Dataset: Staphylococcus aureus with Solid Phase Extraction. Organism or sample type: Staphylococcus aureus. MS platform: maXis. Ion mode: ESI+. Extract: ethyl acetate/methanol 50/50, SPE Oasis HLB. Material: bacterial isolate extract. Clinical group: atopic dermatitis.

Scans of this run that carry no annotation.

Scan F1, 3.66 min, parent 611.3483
Mass,int [%]
166.078,5
169.137,9
197.131,9
201.120,7
208.098,4
233.161,6
245.112,100
246.115,17
296.202,5
297.186,5
344.174,4
373.161,8
395.269,15
433.195,6
443.238,6
455.257,5
479.157,4
583.332,4

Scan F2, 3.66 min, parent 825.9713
Mass,int [%]
181.088,19
213.124,16
236.964,22
244.123,17
249.923,16
335.891,15
338.288,17
367.989,21
379.125,18
447.927,14
469.903,18
488.220,15
497.260,16
676.334,21
693.949,20
695.949,17
733.159,20
825.969,100

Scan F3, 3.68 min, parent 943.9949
Mass,int [%]
226.109,6
230.112,6
241.067,6
244.049,5
272.158,7
285.092,5
317.006,5
321.919,4
407.939,7
443.153,6
448.744,6
490.281,4
556.218,5
599.195,6
874.241,5
902.003,6
936.044,6
943.991,100

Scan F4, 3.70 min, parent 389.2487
Mass,int [%]
149.020,9
195.101,12
227.091,9
260.145,3
307.215,9
329.094,6
330.916,15
347.996,6
389.251,100

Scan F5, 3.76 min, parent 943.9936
Mass,int [%]
172.057,13
199.095,14
228.081,12
228.135,11
233.102,14
264.145,12
337.238,15
339.237,10
396.113,14
411.176,11
424.484,10
427.295,11
493.217,10
545.629,14
578.244,15
852.478,14
941.823,16
943.986,100

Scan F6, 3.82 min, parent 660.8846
Mass,int [%]
118.089,14
205.085,14
227.103,39
228.107,10
229.120,10
229.153,11
247.127,16
296.192,28
337.213,17
338.134,11
344.185,100
345.184,21
395.263,34
455.262,11
472.245,11
479.039,10
537.318,10
583.330,24

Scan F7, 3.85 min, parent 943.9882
Mass,int [%]
204.091,10
230.148,9
324.729,8
340.173,10
341.157,8
346.190,11
378.760,9
427.160,8
495.177,14
507.315,7
534.227,9
565.571,13
565.879,13
610.361,7
638.340,10
876.161,13
928.469,17
943.988,100

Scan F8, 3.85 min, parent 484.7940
Mass,int [%]
86.098,32
132.100,100
133.103,32
171.112,24
199.108,17
213.143,18
214.156,17
226.151,17
252.160,17
279.171,47
298.173,70
346.213,20
367.137,18
369.269,18
376.216,30
387.971,22
397.250,47
473.307,29

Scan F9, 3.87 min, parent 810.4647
Mass,int [%]
169.132,6
224.129,7
227.116,7
228.117,6
245.105,10
263.141,30
264.136,6
268.156,7
308.202,9
329.218,6
360.149,9
360.191,100
361.197,32
460.255,6
495.292,7
519.288,10
537.312,6
558.337,8

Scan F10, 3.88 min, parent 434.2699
Mass,int [%]
85.063,29
132.100,100
133.103,45
167.116,29
169.138,30
197.126,56
212.153,30
217.130,26
279.166,40
280.179,32
296.198,76
343.202,24
354.144,29
363.236,35
367.270,53
368.267,25
369.221,29
395.263,96

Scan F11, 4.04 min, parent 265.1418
Mass,int [%]
263.113,17
265.141,100

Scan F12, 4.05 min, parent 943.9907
Mass,int [%]
245.140,11
254.151,12
266.180,17
281.164,10
304.143,16
344.161,12
357.160,13
447.244,10
455.045,11
502.725,10
533.885,14
549.256,15
638.346,17
769.902,15
818.371,10
878.444,10
941.975,11
943.980,100
